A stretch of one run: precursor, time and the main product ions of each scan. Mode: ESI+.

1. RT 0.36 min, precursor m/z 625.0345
top: m/z 622.029
high: m/z 623.031
mid: m/z 477.989, 540.006, 558.016

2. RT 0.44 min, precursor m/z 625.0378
top: m/z 622.029
high: m/z 623.032
mid: m/z 477.990, 540.007, 558.017
low: m/z 393.971, 475.994

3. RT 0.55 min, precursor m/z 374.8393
top: m/z 164.916
high: m/z 306.851
mid: m/z 180.891, 196.864
low: m/z 166.911, 304.989

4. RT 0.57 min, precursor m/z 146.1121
top: m/z 144.096
high: m/z 84.035, 84.071, 87.035, 146.112
mid: m/z 88.038, 101.040, 102.047, 114.048, 128.063

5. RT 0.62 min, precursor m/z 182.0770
top: m/z 91.045, 119.041, 136.069, 137.041
high: m/z 95.040, 107.040, 123.037, 124.033, 134.020, 164.029
mid: m/z 77.029, 80.039, 84.071, 92.045, 93.048, 103.044, 117.984, 120.046, 120.947, 136.031, 137.071, 138.047, 138.956, 147.040, 156.969, 157.968, 169.034, 174.980

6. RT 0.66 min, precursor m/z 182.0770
top: m/z 91.045, 95.041, 119.042
high: m/z 113.957, 123.036, 136.070, 142.981
mid: m/z 84.072, 84.951, 92.047, 97.959, 98.968, 100.015, 102.937, 107.042, 111.957, 116.995, 118.058, 118.915, 120.948, 124.034, 137.043, 137.074, 147.039, 148.954, 149.061, 156.966, 174.979

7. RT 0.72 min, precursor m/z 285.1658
top: m/z 181.094, 209.089
high: m/z 84.035, 139.044, 190.986, 210.091, 218.979
mid: m/z 84.951, 98.052, 110.066, 136.071, 138.088, 154.960, 156.958, 162.989, 180.111, 182.095, 182.960, 192.982, 200.974, 201.971, 204.892, 208.105, 219.978, 226.116, 251.112, 258.927, 285.167

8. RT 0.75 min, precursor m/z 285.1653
top: m/z 181.093, 209.089
high: m/z 110.064, 139.045, 285.165
mid: m/z 84.034, 98.052, 115.080, 116.062, 136.060, 138.084, 153.098, 154.962, 155.078, 162.021, 163.085, 175.113, 180.107, 182.098, 190.984, 191.985, 192.981, 208.107, 210.092, 226.116, 246.907, 251.111, 268.138

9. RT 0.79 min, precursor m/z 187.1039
top: m/z 84.071, 116.063
high: m/z 130.079
mid: m/z 82.056, 83.051, 84.036, 84.953, 85.074, 98.015, 98.966, 110.016, 110.064, 117.066, 119.012, 128.063, 129.096, 137.022, 137.040, 141.096, 152.064, 175.115
low: m/z 125.041, 131.082, 174.983

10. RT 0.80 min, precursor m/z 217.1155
top: m/z 116.063, 136.055
high: m/z 84.071, 86.087, 156.970, 174.980, 200.112
mid: m/z 84.034, 88.030, 102.936, 117.067, 119.028, 120.947, 129.097, 130.080, 130.944, 137.060, 138.958, 140.955, 147.105, 151.083, 152.052, 158.964, 164.088, 169.093, 176.978, 179.986
low: m/z 155.079

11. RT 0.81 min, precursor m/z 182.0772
top: m/z 91.045, 119.042, 136.070
high: m/z 95.040, 107.042, 123.037
mid: m/z 77.029, 92.049, 109.057, 118.058, 120.047, 137.072, 147.038
low: m/z 84.071, 103.046, 124.041

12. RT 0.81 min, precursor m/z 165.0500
top: m/z 95.041
high: m/z 77.029, 84.071, 91.045, 119.042, 123.036, 149.041
mid: m/z 84.950, 86.087, 94.032, 96.045, 101.000, 103.046, 105.037, 107.015, 110.063, 119.011, 120.010, 120.046, 124.042, 134.999, 137.025, 146.027, 153.010
low: m/z 78.958, 135.024, 147.036, 163.002

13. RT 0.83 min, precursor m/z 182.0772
top: m/z 91.045, 119.042
high: m/z 95.040, 107.042, 123.037, 136.070
mid: m/z 92.049, 109.057, 113.001, 118.058, 120.046, 131.012, 137.072, 147.038
low: m/z 77.029, 149.024

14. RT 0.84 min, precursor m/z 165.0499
top: m/z 91.045, 95.041
high: m/z 77.028, 119.043, 123.036
mid: m/z 78.033, 84.072, 84.951, 92.050, 96.045, 103.047, 105.036, 119.014, 120.048, 130.080, 131.012, 149.041
low: m/z 86.086, 94.032

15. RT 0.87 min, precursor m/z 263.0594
top: m/z 156.976, 174.986, 192.998
high: m/z 84.072, 86.087, 110.967, 128.980, 132.096, 138.964, 146.990, 201.020, 219.031
mid: m/z 84.035, 110.065, 113.001, 116.956, 131.014, 133.011, 136.056, 137.022, 149.027, 157.978, 159.007, 175.039, 183.010, 203.034, 211.010, 221.041

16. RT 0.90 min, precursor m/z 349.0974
top: m/z 201.021, 219.032
high: m/z 183.010, 185.025, 203.034, 220.034, 221.031, 245.047
mid: m/z 98.967, 119.011, 131.012, 136.056, 137.024, 142.997, 149.024, 159.008, 161.008, 177.021, 179.019, 184.011, 191.036, 195.031, 197.030, 202.023, 204.038, 205.036, 263.060
low: m/z 113.001

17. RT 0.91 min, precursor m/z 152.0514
top: m/z 135.024
high: m/z 110.027, 152.051
mid: m/z 86.982, 104.995, 107.028, 128.039, 136.028
low: m/z 80.014, 82.005, 84.070, 110.965, 128.012

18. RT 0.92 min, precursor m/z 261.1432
top: m/z 84.071, 86.087
high: m/z 84.035, 110.967, 128.981, 129.098, 130.043, 130.079, 131.012, 147.107, 148.055, 156.976, 174.987, 192.999
mid: m/z 100.014, 102.046, 113.001, 116.957, 132.952, 136.060, 138.963, 143.110, 150.965, 152.050, 177.020, 211.010, 213.020, 215.082

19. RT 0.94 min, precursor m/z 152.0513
top: m/z 135.024
high: m/z 110.027, 152.051
mid: m/z 84.071, 86.984, 104.960, 104.995, 107.026, 110.000, 128.013, 128.038, 134.040, 136.025, 146.025
low: m/z 80.015, 82.032, 119.985

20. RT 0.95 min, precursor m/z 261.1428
top: m/z 84.071, 86.087
high: m/z 84.035, 129.095, 130.043, 130.080, 148.054
mid: m/z 87.090, 100.015, 101.035, 102.047, 110.064, 110.967, 116.955, 128.980, 136.068, 146.022, 147.108, 156.976, 172.040, 192.996
low: m/z 99.017

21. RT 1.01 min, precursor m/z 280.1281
top: m/z 120.074
high: m/z 152.053
mid: m/z 84.036, 84.072, 86.086, 103.046, 104.046, 121.078, 129.097, 130.081, 135.023, 147.107, 150.071
low: m/z 110.024, 110.067, 148.084, 189.048

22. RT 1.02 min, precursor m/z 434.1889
top: m/z 169.092, 434.188
high: m/z 127.080, 201.065, 323.153, 392.176
mid: m/z 84.070, 111.049, 129.133, 151.082, 159.054, 183.109, 193.042, 199.070, 217.078, 235.054, 239.183, 240.167, 257.195, 266.097, 272.142, 289.171, 301.167, 306.128, 347.158, 374.171, 406.196, 416.182

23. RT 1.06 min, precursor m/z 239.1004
top: m/z 136.070
high: m/z 91.045, 119.042, 123.037, 165.049
mid: m/z 84.071, 86.086, 95.042, 110.063, 124.041, 130.082, 137.070, 147.038, 166.054, 175.114, 179.052, 182.076
low: m/z 129.097

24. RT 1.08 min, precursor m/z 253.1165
top: m/z 120.074, 136.068, 137.040
high: m/z 103.045, 119.041, 123.038, 147.039, 165.050
mid: m/z 86.087, 91.045, 110.028, 110.063, 121.078, 137.072, 175.116, 182.077, 195.109
low: m/z 84.035, 84.073, 130.080

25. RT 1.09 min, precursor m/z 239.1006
top: m/z 136.070
high: m/z 119.041, 123.038, 165.050
mid: m/z 84.035, 84.071, 86.087, 91.047, 95.042, 129.097, 137.073, 147.038, 179.051, 182.075
low: m/z 120.073, 147.106

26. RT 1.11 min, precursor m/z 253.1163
top: m/z 120.074, 136.070, 137.040
high: m/z 119.042, 123.037, 165.050
mid: m/z 84.071, 86.087, 91.045, 93.061, 103.046, 121.078, 137.074, 147.039, 175.116, 182.076, 195.108
low: m/z 84.037, 94.030, 102.045, 110.063, 124.039, 158.090

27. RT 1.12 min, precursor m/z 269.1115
top: m/z 152.051
high: m/z 110.064, 135.024, 136.070, 153.035
mid: m/z 119.041, 120.074, 123.038, 153.054, 165.050
low: m/z 86.086, 110.029, 129.094, 156.070

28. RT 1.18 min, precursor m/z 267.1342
top: m/z 120.074
high: m/z 152.051
mid: m/z 103.046, 110.063, 121.078, 136.069, 165.050, 175.116
low: m/z 84.070, 91.046, 116.065, 119.043, 153.036, 153.058

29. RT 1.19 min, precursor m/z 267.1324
top: m/z 120.074
high: m/z 110.064
mid: m/z 103.046, 121.078, 152.052
low: m/z 83.051, 84.072, 86.088, 130.083, 136.058, 165.050

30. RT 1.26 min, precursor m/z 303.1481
top: m/z 110.063
high: m/z 84.035, 86.087
mid: m/z 84.072, 102.048, 116.062, 120.074, 129.095, 130.080, 141.097, 143.112, 150.051, 155.112, 156.070, 159.072, 166.081, 169.092, 175.113, 201.119

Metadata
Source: Kyphosus vaigiensis
Mass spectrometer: maXis
Preparation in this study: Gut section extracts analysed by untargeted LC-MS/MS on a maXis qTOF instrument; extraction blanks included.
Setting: farmed
Treatment: Gracilaria diet
Material: hindgut
Project: Kyphosid gut samples from Kona monodiet trials Feb 2020
Tags: fish, seaweed, digestion, metabolomics
Accession: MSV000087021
